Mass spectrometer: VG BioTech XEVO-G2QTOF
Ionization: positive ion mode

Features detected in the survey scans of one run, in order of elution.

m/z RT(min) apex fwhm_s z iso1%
264.134 2.03 7.3e2 1 - -
247.108 2.03 1.4e3 9 1 19
265.131 2.03 7.3e2 2 - -
120.080 2.04 5.4e2 7 - -
249.622 2.05 8.5e2 1 - -
150.055 2.05 6.5e2 3 - -
166.087 2.05 6.6e2 7 - -
371.147 2.05 5.9e2 3 - -
240.610 2.05 6.1e2 5 - -
306.182 2.05 6.1e2 2 - -
209.090 2.06 7.5e2 1 - -
232.099 2.06 5.6e2 1 - -
249.620 2.06 8.3e2 1 - -
426.169 2.06 7.1e2 3 - -
292.605 2.06 1.0e3 4 - -
232.095 2.06 6.7e2 1 - -
619.200 2.06 4.7e2 1 - -
264.130 2.07 7.6e2 3 - -
279.134 2.07 6.7e2 3 - -
400.145 2.07 1.0e3 2 1 35
232.100 2.07 7.3e2 1 - -
425.162 2.07 8.4e2 3 - -
169.102 2.07 6.1e2 1 - -
426.170 2.08 8.7e2 2 - -
129.019 2.08 4.5e2 5 - -
400.148 2.08 1.0e3 3 - -
297.143 2.08 6.4e2 1 1 31
413.188 2.08 6.3e2 3 1 21
638.227 2.09 9.9e2 4 1 23
263.101 2.11 4.6e2 2 - -
633.230 2.11 5.3e2 3 - -
182.119 2.12 5.6e2 2 - -
441.175 2.12 5.1e2 2 - -
264.087 2.12 6.9e2 1 - -
182.117 2.13 6.5e2 2 - -
240.608 2.13 4.8e2 3 - -
341.134 2.13 1.0e3 3 - -
88.112 2.13 7.3e2 4 - -
423.197 2.14 4.4e2 1 - -
249.622 2.14 4.4e2 1 - -
357.239 2.14 5.3e2 2 - -
324.227 2.14 1.0e3 5 - -
232.096 2.14 9.4e2 5 - -
322.213 2.14 4.6e2 0 - -
166.419 2.15 4.6e2 1 - -
605.235 2.15 1.2e3 6 1 38
292.200 2.15 4.5e2 1 - -
489.209 2.15 8.5e2 3 1 16
370.242 2.15 7.5e2 2 - -
143.034 2.15 9.3e2 3 - -
426.171 2.16 7.4e2 1 - -
322.216 2.16 5.2e2 1 - -
249.617 2.16 9.3e2 1 - -
146.165 2.16 5.0e2 3 - -
605.221 2.16 5.9e2 1 - -
619.208 2.16 4.9e2 1 - -
304.165 2.17 7.4e2 3 - -
236.128 2.17 7.4e2 1 - -
240.610 2.17 6.6e2 3 - -
139.039 2.17 5.2e2 4 - -
357.233 2.17 5.1e2 3 - -
258.628 2.17 7.9e2 1 - -
273.133 2.17 5.5e2 3 - -
637.237 2.17 5.3e2 1 - -
247.106 2.17 4.8e2 1 - -
603.215 2.17 4.4e2 2 - -
264.628 2.17 5.2e2 1 - -
426.166 2.17 8.3e2 3 2 33
280.141 2.17 1.2e3 4 - -
292.604 2.17 1.1e3 2 - -
414.194 2.17 9.2e2 3 - -
265.636 2.17 5.1e2 3 - -
249.627 2.17 5.1e2 2 - -
355.103 2.18 1.1e3 4 - -
441.172 2.18 8.4e2 3 - -
634.229 2.18 7.3e2 2 1 40
427.155 2.18 9.3e2 1 - -
307.176 2.18 6.6e2 1 - -
264.631 2.18 6.5e2 1 - -
164.042 2.18 5.8e2 6 - -
450.194 2.18 5.7e2 2 - -
139.596 2.18 5.7e2 2 - -
322.213 2.19 8.8e2 2 - -
232.101 2.19 8.6e2 2 - -
249.618 2.19 9.3e2 1 - -
141.959 2.19 5.7e2 4 - -
293.103 2.19 5.1e2 1 - -
235.111 2.19 5.2e2 1 - -
357.243 2.19 5.1e2 1 - -
154.096 2.19 7.3e2 3 - -
497.242 2.20 5.0e2 1 - -
440.166 2.20 4.8e2 4 - -
235.123 2.20 4.5e2 1 - -
324.229 2.20 4.7e2 1 - -
183.604 2.20 1.3e3 3 2 31
192.063 2.20 6.7e2 1 - -
292.098 2.20 5.2e2 2 - -
292.202 2.20 1.1e3 4 - -
366.202 2.20 9.3e2 3 - -
158.078 2.21 4.8e2 2 - -
497.246 2.21 5.6e2 1 - -
193.071 2.21 4.8e2 3 - -
280.140 2.21 6.7e2 7 - -
633.223 2.21 6.2e2 0 - -
278.103 2.21 4.8e2 1 - -
257.122 2.21 4.7e2 4 - -
299.165 2.21 4.6e2 1 - -
258.632 2.21 4.8e2 0 - -
249.625 2.21 4.4e2 1 - -
125.065 2.22 9.4e2 3 - -
602.193 2.22 5.8e2 2 - -
292.600 2.22 5.7e2 2 - -
366.212 2.22 4.4e2 1 - -
497.229 2.22 7.2e2 2 - -
235.118 2.22 6.3e2 1 - -
603.212 2.22 5.5e2 1 - -
178.049 2.22 5.7e2 3 - -
441.177 2.22 5.4e2 1 - -
281.147 2.22 5.3e2 2 - -
633.231 2.23 9.7e2 1 - -
235.114 2.23 6.1e2 1 - -
386.176 2.23 4.8e2 1 - -
424.152 2.23 7.4e2 1 - -
158.081 2.23 6.1e2 2 - -
111.044 2.23 4.6e2 5 - -
301.607 2.23 1.0e3 8 - -
422.193 2.24 1.2e3 3 - -
386.171 2.24 5.5e2 1 - -
278.104 2.24 4.7e2 2 - -
527.250 2.24 4.5e2 3 - -
355.102 2.24 5.4e2 1 - -
433.163 2.24 4.5e2 2 - -
292.092 2.24 4.5e2 1 - -
633.237 2.25 7.1e2 1 - -
367.151 2.25 4.4e2 2 - -
422.186 2.25 7.2e2 1 1 41
279.133 2.25 1.0e3 6 - -
193.069 2.25 4.4e2 2 - -
192.065 2.25 8.5e2 5 - -
292.102 2.25 8.0e2 1 - -
247.105 2.25 5.0e2 5 - -
115.086 2.26 8.6e2 5 - -
634.228 2.26 5.2e2 3 - -
366.203 2.26 4.9e2 2 - -
338.208 2.26 5.9e2 1 - -
386.180 2.26 1.3e3 1 - -
209.093 2.26 6.5e2 1 - -
297.076 2.26 4.9e2 4 - -
367.155 2.26 4.9e2 2 - -
527.261 2.26 4.8e2 1 - -
635.247 2.26 4.5e2 1 - -
249.620 2.26 4.5e2 2 - -
493.188 2.26 8.6e2 0 1 36
149.059 2.27 1.0e3 3 - -
264.630 2.27 9.8e2 5 - -
306.185 2.27 7.8e2 1 - -
441.175 2.27 6.7e2 3 - -
257.138 2.27 5.9e2 2 - -
292.201 2.27 5.7e2 1 - -
500.261 2.27 6.7e2 2 - -
424.159 2.27 5.2e2 1 - -
279.136 2.27 1.1e3 1 - -
278.104 2.27 6.0e2 3 - -
493.170 2.27 5.2e2 2 - -
265.637 2.27 4.7e2 3 - -
366.482 2.27 5.2e2 6 - -
297.143 2.27 6.0e2 3 - -
386.175 2.28 1.1e3 1 - -
242.119 2.28 6.9e2 3 - -
292.101 2.28 5.4e2 1 1 32
255.614 2.28 5.3e2 4 2 49
415.193 2.28 4.9e2 2 - -
209.093 2.28 6.0e2 1 - -
131.049 2.28 1.0e3 3 1 17
386.179 2.28 9.9e2 2 - -
257.137 2.29 6.0e2 1 - -
415.186 2.29 4.7e2 2 - -
297.147 2.29 7.9e2 2 - -
440.169 2.29 6.4e2 3 2 55
424.159 2.29 4.7e2 1 - -
308.202 2.29 5.3e2 1 - -
493.182 2.30 6.5e2 1 - -
497.239 2.30 8.6e2 2 - -
205.074 2.30 4.6e2 3 - -
247.110 2.30 4.6e2 2 - -
635.263 2.30 4.6e2 2 - -
190.144 2.30 4.8e2 2 - -
414.194 2.30 1.1e3 2 - -
631.209 2.30 9.5e2 2 1 36
281.150 2.30 6.4e2 1 - -
636.250 2.30 4.7e2 1 - -
617.219 2.31 6.9e2 2 - -
631.223 2.31 6.6e2 2 1 53
633.228 2.31 9.1e2 1 1 34
665.246 2.31 4.6e2 0 - -
426.673 2.31 6.8e2 3 - -
441.166 2.31 5.5e2 1 - -
500.241 2.31 5.0e2 2 - -
617.204 2.31 7.3e2 3 - -
778.259 2.31 5.3e2 2 - -
386.184 2.32 5.4e2 2 - -
188.037 2.32 1.2e3 3 - -
141.958 2.32 5.0e2 4 - -
167.591 2.32 7.9e2 4 - -
424.157 2.32 5.2e2 2 - -
631.213 2.33 6.3e2 3 - -
247.107 2.33 5.3e2 4 - -
635.243 2.33 1.4e3 4 - -
441.179 2.33 5.8e2 2 - -
158.961 2.34 1.1e3 8 - -
426.168 2.34 1.4e3 3 - -
440.167 2.34 6.0e2 3 2 44
130.966 2.34 5.8e2 2 - -
634.233 2.34 4.7e2 2 - -
424.155 2.34 5.2e2 2 - -
636.253 2.34 4.5e2 0 - -
456.181 2.34 6.3e2 2 2 33
281.150 2.34 6.0e2 1 - -
441.171 2.34 5.7e2 1 2 36
301.610 2.34 4.6e2 2 - -
250.632 2.35 1.2e3 1 - -
426.666 2.35 5.5e2 1 - -
264.126 2.35 6.7e2 1 - -
663.235 2.35 6.3e2 1 1 47
646.248 2.35 4.7e2 1 - -
382.194 2.35 4.5e2 1 - -
227.102 2.35 1.1e3 2 - -
434.168 2.35 7.4e2 3 2 34
297.144 2.35 6.2e2 2 - -
617.213 2.35 6.4e2 1 2 40
240.612 2.35 5.4e2 1 - -
264.136 2.36 4.8e2 1 - -
457.178 2.36 4.5e2 2 - -
249.628 2.36 4.4e2 1 - -
281.143 2.36 5.8e2 1 - -
456.181 2.36 4.6e2 1 - -
294.115 2.37 6.7e2 1 - -
663.247 2.37 5.6e2 1 - -
308.198 2.37 6.8e2 5 - -
497.244 2.37 8.1e2 3 1 32
262.109 2.38 6.9e2 2 - -
497.236 2.38 5.5e2 1 - -
619.224 2.38 4.8e2 1 - -
586.218 2.38 8.1e2 3 - -
499.252 2.39 5.0e2 3 - -
497.243 2.39 7.4e2 1 - -
262.105 2.39 6.6e2 2 - -
804.310 2.39 5.9e2 1 1 75
499.258 2.40 4.8e2 2 - -
308.194 2.40 4.4e2 1 - -
204.103 2.40 1.0e3 2 - -
503.277 2.40 9.9e2 3 - -
252.104 2.40 7.5e2 2 - -
202.106 2.40 4.5e2 1 - -
89.107 2.40 1.0e3 3 - -
72.081 2.41 7.2e2 3 - -
804.319 2.41 4.8e2 2 - -
98.060 2.41 5.9e2 4 - -
322.208 2.41 5.4e2 1 - -
252.101 2.41 5.2e2 1 - -
265.119 2.42 1.0e3 3 - -
202.107 2.42 5.4e2 3 - -
126.073 2.42 4.7e2 2 - -
503.284 2.42 6.4e2 1 - -
322.220 2.42 4.5e2 1 - -
434.164 2.42 4.5e2 1 - -
497.241 2.42 8.6e2 2 - -
251.092 2.43 1.2e3 2 - -
251.073 2.43 4.4e2 1 - -
499.255 2.44 4.4e2 0 - -
322.212 2.44 7.4e2 1 - -
186.115 2.44 6.2e2 1 - -
262.111 2.44 4.5e2 1 - -
265.115 2.44 8.9e2 0 - -
434.673 2.44 4.9e2 1 - -
357.230 2.44 4.4e2 1 - -
602.211 2.45 7.1e2 3 - -
308.197 2.45 6.6e2 3 - -
663.237 2.45 5.2e2 3 - -
186.112 2.45 9.5e2 3 - -
281.149 2.45 4.6e2 2 - -
283.162 2.45 5.1e2 1 - -
141.959 2.45 4.9e2 3 - -
441.181 2.46 5.3e2 2 - -
601.201 2.46 1.3e3 2 1 52
441.174 2.46 6.0e2 2 2 34
484.190 2.46 4.9e2 1 - -
427.150 2.46 5.4e2 1 - -
605.239 2.46 5.4e2 2 - -
121.064 2.46 5.1e2 1 - -
218.116 2.46 4.6e2 1 - -
278.606 2.46 4.4e2 1 - -
634.228 2.47 7.5e2 1 - -
619.214 2.47 6.9e2 3 - -
605.233 2.47 6.6e2 4 - -
322.216 2.47 5.6e2 1 - -
433.166 2.47 5.3e2 0 - -
308.196 2.47 5.3e2 2 - -
424.666 2.47 5.1e2 1 - -
274.154 2.47 4.6e2 3 - -
262.110 2.47 7.5e2 1 - -
634.236 2.47 6.3e2 2 - -
663.242 2.47 5.1e2 1 - -
335.176 2.47 4.4e2 2 - -
616.209 2.48 4.4e2 1 2 55
601.701 2.48 5.0e2 1 - -
383.182 2.48 5.7e2 1 - -
125.566 2.48 4.5e2 2 - -
262.113 2.48 1.0e3 4 - -
263.139 2.48 9.8e2 3 - -
178.049 2.48 7.8e2 3 - -
634.218 2.48 5.9e2 1 - -
362.172 2.48 6.4e2 2 - -
247.110 2.48 5.4e2 1 - -
147.044 2.49 1.4e3 3 - -
289.154 2.49 8.0e2 2 - -
617.204 2.49 7.0e2 1 1 36
264.130 2.49 6.7e2 3 - -
219.050 2.49 5.2e2 3 - -
316.165 2.49 7.3e2 2 - -
636.251 2.49 6.5e2 1 - -
634.226 2.49 5.5e2 1 - -
424.151 2.49 4.4e2 1 - -
264.125 2.49 7.1e2 1 2 35
366.482 2.49 5.6e2 1 - -
334.172 2.50 1.1e3 1 - -
605.228 2.50 5.2e2 2 - -
425.664 2.50 1.2e3 4 - -
441.166 2.50 4.5e2 1 - -
218.118 2.50 1.4e3 2 - -
402.665 2.50 8.4e2 4 - -
338.140 2.50 5.0e2 2 - -
371.814 2.50 8.6e2 2 - -
762.282 2.50 8.5e2 3 1 52
762.274 2.50 7.5e2 2 1 59
661.224 2.50 4.9e2 2 - -
636.241 2.50 4.8e2 1 - -
609.202 2.50 4.8e2 2 - -
435.173 2.50 5.7e2 1 - -
237.152 2.50 4.5e2 1 - -
267.134 2.51 1.3e3 2 - -
278.659 2.51 4.5e2 3 - -
267.137 2.51 9.8e2 1 - -
441.180 2.51 5.9e2 2 - -
247.106 2.51 5.5e2 1 - -
316.169 2.51 5.4e2 1 - -
426.666 2.51 5.4e2 2 - -
372.487 2.51 4.6e2 2 3 58
649.220 2.51 4.8e2 1 - -
184.095 2.52 4.8e2 2 - -
557.217 2.52 4.7e2 1 - -
440.169 2.52 8.8e2 5 - -
293.609 2.52 7.5e2 1 - -
130.966 2.52 5.2e2 4 - -
953.294 2.52 5.0e2 0 - -
424.659 2.52 5.0e2 1 - -
661.215 2.52 4.7e2 1 - -
267.128 2.52 1.0e3 1 - -
335.175 2.52 5.5e2 1 - -
424.156 2.52 5.2e2 4 - -
293.614 2.52 6.9e2 3 - -
327.483 2.52 5.6e2 2 3 77
268.780 2.52 4.4e2 2 - -
953.274 2.53 7.9e2 1 - -
281.150 2.53 7.1e2 1 - -
264.130 2.53 6.8e2 2 - -
616.195 2.53 5.3e2 1 - -
283.165 2.53 1.0e3 3 1 23
372.148 2.53 8.9e2 2 3 51
449.173 2.53 6.6e2 1 - -
184.099 2.53 5.5e2 1 - -
645.300 2.53 5.1e2 1 - -
433.164 2.53 5.1e2 2 - -
250.630 2.53 4.8e2 1 - -
423.194 2.53 4.7e2 2 - -
328.157 2.53 6.3e2 3 3 55
435.169 2.53 6.0e2 2 - -
619.217 2.53 5.6e2 3 - -
297.144 2.53 4.9e2 1 - -
616.717 2.54 5.6e2 1 - -
426.667 2.54 5.0e2 1 - -
602.209 2.54 1.2e3 5 - -
262.115 2.54 7.1e2 1 - -
278.660 2.54 5.7e2 3 2 54
630.231 2.54 6.9e2 3 - -
424.663 2.54 5.2e2 1 - -
281.148 2.54 1.1e3 1 - -
426.180 2.54 6.4e2 1 - -
264.127 2.54 5.7e2 2 - -
592.286 2.54 5.0e2 1 - -
253.146 2.54 4.6e2 2 - -
366.482 2.55 6.9e2 3 - -
442.184 2.55 4.4e2 1 - -
153.055 2.55 8.4e2 3 - -
456.178 2.55 7.1e2 4 2 55
250.633 2.55 6.2e2 1 - -
792.288 2.55 1.1e3 1 - -
121.065 2.55 9.3e2 4 - -
105.070 2.55 7.1e2 2 - -
793.300 2.55 6.9e2 2 - -
